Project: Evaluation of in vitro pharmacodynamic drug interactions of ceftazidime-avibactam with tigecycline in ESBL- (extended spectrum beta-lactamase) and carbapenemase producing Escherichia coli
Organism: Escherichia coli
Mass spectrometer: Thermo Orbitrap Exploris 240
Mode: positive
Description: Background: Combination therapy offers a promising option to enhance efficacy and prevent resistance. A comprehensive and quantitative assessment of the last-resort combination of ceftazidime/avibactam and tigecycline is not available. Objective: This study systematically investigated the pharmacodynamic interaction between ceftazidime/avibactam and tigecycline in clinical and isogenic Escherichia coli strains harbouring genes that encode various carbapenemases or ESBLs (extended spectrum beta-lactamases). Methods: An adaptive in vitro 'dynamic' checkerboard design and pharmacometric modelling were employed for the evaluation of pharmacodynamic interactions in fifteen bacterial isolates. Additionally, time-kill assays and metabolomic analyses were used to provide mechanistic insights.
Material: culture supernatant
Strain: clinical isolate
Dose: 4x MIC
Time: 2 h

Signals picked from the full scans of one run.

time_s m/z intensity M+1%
870 319.1720 1.1e6 -
871 269.1605 7.4e5 -
871 613.3291 5.8e5 35
872 190.6181 3.3e6 22
872 89.1072 1.8e6 -
872 276.1615 1.7e6 -
872 590.8061 9.3e5 63
873 416.2975 7.0e6 23
873 208.6525 4.6e6 20
873 314.0978 3.7e6 12
873 397.2416 9.3e5 -
874 277.1523 1.2e6 -
874 607.3144 7.0e5 -
875 551.3027 2.5e6 26
875 305.1583 1.7e6 -
875 259.1286 9.6e5 -
875 251.1662 9.0e5 -
875 313.1390 8.5e5 20
875 269.1493 7.4e5 22
875 84.0791 5.8e5 -
876 166.0860 5.5e6 -
876 86.0963 5.2e6 -
876 118.0861 4.0e6 -
876 90.0548 3.5e6 -
876 639.8118 1.1e6 69
876 106.0497 6.1e5 -
877 70.0650 3.8e6 -
877 222.6555 8.9e5 22
879 218.1497 5.2e6 9
879 216.1341 1.4e6 12
879 235.1419 1.0e6 -
880 276.1658 2.5e6 8
880 234.1525 6.3e5 -
882 104.0704 2.0e6 -
882 240.0500 8.3e5 14
882 363.1871 8.0e5 12
882 257.0531 7.9e5 -
883 291.1659 1.2e6 11
883 828.4013 1.0e6 82
883 531.3242 1.0e6 -
884 266.1659 1.5e6 -
885 90.0548 2.8e6 -
885 427.0949 1.2e6 14
885 494.2459 8.3e5 46
885 503.3183 7.7e5 27
886 287.0636 6.8e5 -
886 510.2158 6.6e5 22
886 402.2092 6.0e5 17
887 275.1712 3.4e6 11
887 303.1772 2.6e6 12
887 388.2916 1.2e6 17
888 316.6896 2.6e6 30
888 104.0704 1.8e6 -
888 242.0657 7.8e5 11
888 118.0861 3.9e6 -
888 248.1602 3.9e6 10
888 632.3718 6.3e5 31
889 719.8541 2.0e6 81
889 480.2389 1.1e6 72
891 262.1395 6.1e6 10
891 70.0650 3.4e6 -
891 433.2036 9.0e5 18
891 573.2884 7.0e5 35
892 416.2976 1.9e6 20
892 208.6525 1.5e6 20
892 374.2758 1.4e6 20
892 287.1479 9.0e5 23
894 118.0861 3.7e6 -
894 217.1181 1.4e6 12
894 377.1664 7.5e5 17
894 235.1418 7.3e5 -
894 405.1977 7.0e5 17
895 90.0548 2.7e6 -
895 431.2357 6.6e5 19
897 513.2718 6.9e5 51
897 445.3129 6.6e5 -
898 120.0653 2.5e6 -
898 289.1616 9.6e5 13
899 118.0861 3.7e6 -
899 90.0548 2.9e6 -
899 261.1555 1.3e6 -
899 436.7325 8.6e5 45
899 390.2093 6.2e5 15
900 361.1826 2.7e6 14
902 86.0963 4.9e6 -
902 104.0705 1.8e6 -
903 333.1765 7.4e5 -
904 130.0860 2.3e6 -
904 102.0548 7.5e5 -
905 434.1766 2.1e6 20
905 281.1512 6.9e5 -
906 304.1612 6.1e6 11
906 174.1347 1.8e6 15
907 86.0963 4.7e6 -
907 187.1075 1.7e6 10
907 315.6999 7.6e5 28
908 118.0861 3.7e6 -
908 174.1347 3.5e6 7
908 72.0806 3.0e6 -
908 84.0806 8.9e5 -
910 391.1820 9.1e5 15
910 363.1871 7.5e5 18
911 150.0581 2.8e6 -
911 325.1602 1.1e6 14
911 555.2879 7.5e5 63
912 74.0599 9.6e5 -
913 86.0963 4.5e6 -
913 290.1456 8.2e5 11
913 72.0806 3.2e6 -
914 194.6494 1.3e6 18
915 70.0650 3.3e6 -
915 732.3516 1.0e6 76
916 86.0962 4.8e6 -
917 473.3441 1.4e6 28
917 488.5706 9.5e5 69
918 146.1286 2.5e6 6
920 150.0581 2.8e6 -
922 262.1507 1.2e6 9
922 494.2458 9.5e5 52
922 499.7537 8.0e5 44
922 489.3389 7.2e5 22
923 517.3337 2.3e6 27
923 442.1928 6.5e5 23
924 150.0581 3.0e6 -
925 383.2398 1.9e6 17
925 84.0806 7.2e5 -
925 433.2289 1.4e6 23
925 555.2635 8.7e5 -
926 436.7143 1.1e6 43
927 234.1446 3.5e6 10
927 104.0704 1.8e6 -
927 703.0178 8.1e5 37
927 832.3910 6.2e5 74
928 86.0963 4.7e6 -
929 555.5978 6.5e5 52
930 703.3522 8.9e5 -
931 462.2561 2.1e6 44
932 273.0480 1.8e6 10
932 558.2748 6.1e5 61
934 215.6477 1.7e6 17
934 416.2977 1.1e6 19
935 381.2242 9.7e5 20
935 547.2905 9.6e5 57
935 208.6525 6.9e5 -
937 557.2852 6.6e5 48
938 72.0806 2.9e6 -
939 70.0650 3.2e6 -
939 104.0704 1.6e6 -
939 293.1354 8.7e5 16
940 618.8067 8.8e5 58
940 250.1217 6.2e5 -
941 84.0806 7.1e5 -
942 70.0649 3.0e6 -
942 72.0806 2.7e6 -
943 582.2986 4.6e6 53
943 186.1361 4.5e6 18
946 308.0907 5.7e5 -
947 72.0806 3.0e6 -
947 402.2820 2.4e6 19
948 104.0705 1.6e6 -
948 201.6446 1.2e6 28
948 458.7274 5.7e5 38
949 86.0963 4.6e6 -
949 147.1126 3.8e6 -
949 70.0650 3.3e6 -
949 120.0653 2.5e6 -
950 90.0548 2.7e6 -
950 74.0599 9.5e5 -
954 166.0860 4.7e6 -
954 70.0650 3.2e6 -
954 179.1283 2.2e6 17
954 84.0806 7.2e5 -
955 526.2977 5.1e6 24
955 130.0861 1.8e6 -
956 442.1928 1.0e6 25
956 263.6527 9.5e5 22
956 374.2573 5.8e5 -
957 271.6613 6.5e5 27
958 179.1283 4.4e6 20
958 246.1810 1.7e6 10
958 375.2730 1.4e6 -
958 396.2578 5.8e5 -
959 86.0963 4.8e6 -
959 118.0861 3.6e6 -
959 90.0548 2.5e6 -
960 381.2241 2.5e6 20
960 191.1157 6.9e5 22
962 517.3338 6.8e6 25
964 118.0861 3.7e6 -
966 72.0806 2.8e6 -
967 234.0606 6.8e6 8
967 146.0446 2.3e6 4
967 216.0500 1.8e6 9
967 192.0865 9.5e5 8
968 86.0963 4.5e6 -
969 201.6446 3.6e6 21
969 104.0705 1.7e6 -
970 402.2820 4.8e6 17
971 118.0861 3.5e6 -
971 284.1714 1.3e6 13
